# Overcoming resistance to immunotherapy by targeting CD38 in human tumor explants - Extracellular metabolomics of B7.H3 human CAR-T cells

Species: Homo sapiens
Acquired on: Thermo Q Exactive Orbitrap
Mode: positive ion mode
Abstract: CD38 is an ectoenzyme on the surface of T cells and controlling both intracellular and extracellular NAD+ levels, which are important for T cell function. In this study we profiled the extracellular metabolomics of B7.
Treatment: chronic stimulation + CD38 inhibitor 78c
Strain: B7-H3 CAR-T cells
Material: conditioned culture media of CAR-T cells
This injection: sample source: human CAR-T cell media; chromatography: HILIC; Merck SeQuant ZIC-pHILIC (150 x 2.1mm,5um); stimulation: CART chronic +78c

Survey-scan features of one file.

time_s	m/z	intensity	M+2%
538	114.066	1.0e7	-
538	146.081	9.5e6	-
538	144.066	5.0e6	-
538	83.060	4.6e6	-
538	196.064	3.8e6	-
540	90.055	9.0e7	-
540	114.055	1.7e7	-
540	162.076	8.3e6	-
542	129.066	8.1e7	-
542	217.130	1.2e7	-
543	164.092	7.5e6	-
543	291.119	4.8e6	-
543	132.062	3.8e6	-
543	94.062	3.8e6	-
545	309.129	4.6e7	2
545	229.130	3.2e7	-
546	176.092	3.5e7	-
546	146.093	9.5e6	-
547	194.103	3.6e7	1
547	391.102	3.6e7	3
547	147.076	3.0e7	-
547	407.076	5.8e6	8
547	313.052	5.3e6	11
547	319.039	4.0e6	15
548	297.057	5.4e7	8
548	203.053	2.0e7	-
548	386.146	2.0e7	3
548	390.106	1.0e7	-
548	180.087	7.0e6	-
548	307.026	5.6e6	-
548	385.150	5.3e6	-
549	131.053	7.2e6	-
551	84.044	2.5e7	-
553	146.093	3.7e7	-
553	101.071	1.3e7	-
553	249.108	4.3e6	-
554	229.118	4.7e7	1
554	169.058	3.7e7	-
554	130.044	5.8e6	-
554	185.032	3.8e6	-
555	151.048	5.2e6	-
555	147.068	3.9e6	-
556	147.070	1.1e7	-
556	177.123	4.8e6	-
558	147.077	1.5e9	1
558	130.050	1.2e9	1
558	148.080	8.3e7	1
558	131.053	6.7e7	-
558	171.077	2.8e7	-
560	84.044	6.9e7	-
560	101.071	2.0e7	-
560	146.081	8.8e6	-
561	148.074	1.0e7	-
561	147.071	1.0e7	-
561	131.047	4.2e6	-
562	147.071	7.9e6	-
563	128.071	4.8e6	-
565	126.022	6.1e6	-
566	268.103	5.7e6	-
568	84.045	3.3e7	-
568	250.092	4.8e6	-
569	133.061	1.9e8	1
569	87.055	1.4e7	-
569	116.034	1.2e7	-
571	155.043	1.2e7	-
571	423.111	7.9e6	4
571	90.055	7.3e6	-
571	132.066	5.6e6	-
571	454.111	3.9e6	10
576	104.071	9.8e6	-
577	227.114	4.7e7	-
577	203.114	3.4e7	-
581	162.076	2.6e7	1
581	144.066	5.5e6	-
581	132.066	4.9e6	-
584	76.039	1.2e7	-
584	110.071	1.2e7	-
584	165.088	7.1e6	-
584	309.129	4.3e6	-
585	106.050	8.9e7	1
585	212.095	5.2e7	5
585	132.102	1.6e7	-
585	118.061	1.4e7	-
585	175.072	8.6e6	-
585	88.039	6.2e6	-
585	114.092	4.5e6	-
586	247.140	1.7e7	-
587	242.077	6.5e7	1
587	84.045	1.6e7	-
588	291.119	5.3e6	-
589	164.074	5.1e6	-
591	104.107	1.1e7	-
591	113.071	3.9e6	-
593	148.061	5.1e8	1
593	184.074	1.5e8	1
593	149.064	2.9e7	1
593	84.045	2.6e7	-
593	102.055	2.0e7	-
593	154.074	1.3e7	-
593	131.053	8.7e6	-
593	262.051	6.3e6	4
594	176.103	8.9e7	-
594	159.077	7.3e7	1
594	198.085	8.5e6	-
594	113.071	5.1e6	-
594	409.193	4.7e6	-
596	134.045	4.7e6	-
602	162.076	1.2e7	-
602	220.082	9.2e6	-
603	134.045	5.8e7	1
603	88.039	8.6e6	-
603	116.034	4.3e6	-
604	199.044	8.6e6	-
604	114.091	3.9e6	-
608	277.151	3.2e7	-
610	166.071	1.7e8	-
611	364.122	4.6e6	-
611	309.129	3.9e6	-
614	310.113	7.9e6	3
617	166.071	2.7e8	1
617	276.119	3.0e7	2
618	120.066	8.7e6	-
622	205.082	4.0e6	-
624	176.067	4.2e6	-
627	230.066	1.2e7	-
629	130.050	8.1e7	-
629	147.077	5.7e7	1
629	309.129	2.3e7	-
629	342.140	1.5e7	-
629	132.066	8.0e6	-
629	364.121	6.4e6	-
629	132.077	6.4e6	-
634	263.013	1.9e7	8
634	171.113	3.8e6	-
636	241.031	3.5e8	9
636	249.045	7.8e6	-
636	235.093	4.2e6	-
638	260.076	4.5e6	-
644	416.861	7.2e6	2
644	314.108	3.9e6	3
647	247.140	2.1e7	1
648	128.034	5.2e6	-
655	212.095	3.0e7	5
666	337.172	6.8e8	2
666	319.161	1.3e7	2
666	441.146	8.3e6	2
667	335.156	6.0e6	67
673	175.144	2.2e7	-
673	128.071	4.1e6	-
676	291.130	4.4e6	-
681	203.150	9.6e7	-
681	233.124	2.3e7	1
681	128.071	4.0e6	-
682	147.077	2.0e7	-
682	130.050	1.6e7	-
682	309.129	6.3e6	-
682	148.061	4.0e6	-
682	342.139	3.8e6	-
683	130.098	4.6e6	-
688	430.099	5.4e6	8
690	156.077	5.8e6	-
691	277.103	7.0e6	2
693	177.087	7.7e6	1
695	370.074	6.7e6	9
695	442.147	6.3e6	3
698	304.162	1.2e7	1
700	147.077	1.5e7	-
703	205.155	5.6e6	-
705	309.166	2.2e7	2
729	189.160	1.3e7	-
745	117.074	4.0e6	-
750	116.071	7.7e7	-
750	133.097	7.7e7	1
750	115.087	2.3e7	-
750	134.101	4.3e6	-
769	161.129	3.3e7	-
778	132.102	5.7e6	-
785	177.087	7.9e6	-
785	175.119	3.8e6	-
791	147.077	6.1e6	-
791	130.050	4.6e6	-
795	247.140	6.3e6	-
797	156.077	5.5e6	-
798	177.087	2.0e7	-
798	132.102	6.7e6	-
798	118.086	4.0e6	-
802	129.102	4.7e6	-
807	130.086	1.6e8	-
810	212.095	2.2e7	5
810	84.081	1.1e7	-
810	137.104	6.5e6	-
810	358.201	5.4e6	4
811	147.113	3.3e8	-
811	130.086	1.8e8	-
811	148.116	2.3e7	-
811	155.127	1.4e7	-
811	129.102	9.3e6	-
812	131.090	1.1e7	-
814	137.104	6.1e6	-
819	128.071	4.7e6	-
